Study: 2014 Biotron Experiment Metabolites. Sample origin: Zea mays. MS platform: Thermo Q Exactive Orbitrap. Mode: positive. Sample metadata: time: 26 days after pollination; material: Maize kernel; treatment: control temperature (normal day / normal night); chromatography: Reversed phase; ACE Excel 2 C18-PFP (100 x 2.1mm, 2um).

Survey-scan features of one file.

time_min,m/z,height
1.03,82.0272,1.8e5
1.03,407.0459,1.6e5
1.03,220.5576,1.1e6
1.03,427.0765,7.6e5
1.03,370.5851,3.4e5
1.03,113.0196,2.7e5
1.03,220.5389,2.6e5
1.03,176.0113,2.4e5
1.03,243.0455,2.0e5
1.03,208.0308,1.9e5
1.03,363.6012,1.2e5
1.03,276.0169,1.1e5
1.03,221.5364,1.1e5
1.03,433.0936,1.1e5
1.03,411.0994,8.1e4
1.04,502.1539,5.5e5
1.04,170.0095,1.3e5
1.04,108.5371,9.8e4
1.04,187.0082,9.8e4
1.04,149.9613,2.9e5
1.04,199.0255,2.6e5
1.04,192.0557,1.9e5
1.04,203.5638,1.4e5
1.04,186.0242,8.7e4
1.05,172.9774,5.3e5
1.05,216.9797,8.7e4
1.06,167.9717,1.3e5
1.07,168.0136,3.9e5
1.08,531.0642,2.5e5
1.08,521.1095,1.4e5
1.08,246.1816,1.3e5
1.08,164.0741,1.1e5
1.09,196.0088,1.5e5
1.09,127.0755,1.4e5
1.09,260.0461,1.2e5
1.09,339.0504,1.1e5
1.09,515.0916,4.5e5
1.09,460.2023,4.1e5
1.09,236.9919,1.3e5
1.09,115.0153,1.3e5
1.09,242.9979,1.2e5
1.09,521.0618,9.4e4
1.09,118.1204,8.9e4
1.10,172.9927,4.0e5
1.10,272.0656,1.2e5
1.11,124.0397,2.1e5
1.11,177.0234,1.5e5
1.12,144.9978,4.5e5
1.12,208.9972,3.4e5
1.12,256.9771,1.1e5
1.12,211.0195,8.1e4
1.12,137.0239,2.6e5
1.12,256.0815,1.8e5
1.12,118.1205,1.4e5
1.13,322.9695,2.8e5
1.13,293.0089,2.3e5
1.13,321.9614,2.1e5
1.13,105.0026,1.4e5
1.13,204.9927,1.4e5
1.13,126.0174,1.3e5
1.13,306.9972,7.3e5
1.13,140.0052,5.8e5
1.13,324.0593,3.2e5
1.13,154.5042,2.6e5
1.13,233.9460,2.5e5
1.13,324.0703,2.5e5
1.13,228.9826,1.4e5
1.13,127.0756,1.3e5
1.13,142.0978,9.1e4
1.14,218.9815,1.4e6
1.14,197.0041,7.1e5
1.14,234.9539,3.9e5
1.14,184.9775,2.6e5
1.14,176.0921,2.4e5
1.14,221.0134,2.2e5
1.14,89.0241,1.9e5
1.14,312.9671,1.9e5
1.14,232.0133,1.3e5
1.14,197.0483,9.5e4
1.14,125.0238,2.3e5
1.14,118.0728,1.1e5
1.14,270.9529,1.1e5
1.14,176.9977,1.0e5
1.15,190.9867,8.2e5
1.15,178.9933,7.9e5
1.15,131.0000,3.2e5
1.15,214.0026,2.6e5
1.15,114.0081,1.8e5
1.15,206.9591,1.6e5
1.15,231.9753,8.4e4
1.16,229.9746,5.3e5
1.16,172.0970,8.4e4
1.16,203.0037,1.5e5
1.16,89.1081,1.4e5
1.16,127.0755,1.4e5
1.16,284.1339,8.1e4
1.17,107.5054,2.0e5
1.17,117.0125,1.8e5
1.17,73.0850,8.4e4
1.17,153.9982,4.4e5
